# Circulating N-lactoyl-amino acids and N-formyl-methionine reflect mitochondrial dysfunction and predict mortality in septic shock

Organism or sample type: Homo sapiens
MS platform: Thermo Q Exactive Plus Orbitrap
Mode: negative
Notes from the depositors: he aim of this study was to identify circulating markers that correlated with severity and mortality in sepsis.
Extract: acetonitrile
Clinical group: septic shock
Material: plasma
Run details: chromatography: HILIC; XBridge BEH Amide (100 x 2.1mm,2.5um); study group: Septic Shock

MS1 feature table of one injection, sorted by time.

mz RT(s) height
118.981 88 9.7e4
359.186 88 9.2e4
136.017 88 6.7e4
164.035 90 1.0e6
271.228 90 9.4e5
179.108 90 4.2e5
423.240 90 4.2e5
892.607 90 3.8e5
331.192 90 3.2e5
245.093 90 2.5e5
188.002 90 2.1e5
309.171 90 1.9e5
852.613 90 1.8e5
851.594 90 1.5e5
281.176 90 1.5e5
249.094 90 1.3e5
265.181 90 1.2e5
849.575 90 1.1e5
116.043 90 1.1e5
257.045 90 8.5e4
157.087 91 7.8e5
200.039 91 6.6e5
236.105 91 4.8e5
838.560 91 4.1e5
499.234 91 3.7e5
180.067 91 2.9e5
573.240 91 1.9e5
404.208 91 1.9e5
219.114 91 1.8e5
847.561 91 1.7e5
220.147 91 1.2e5
227.165 91 1.1e5
234.976 91 1.0e5
162.020 91 9.9e4
242.985 91 9.7e4
854.591 91 8.7e4
93.512 91 8.1e4
139.007 91 7.6e4
790.537 92 7.3e5
151.053 92 7.1e5
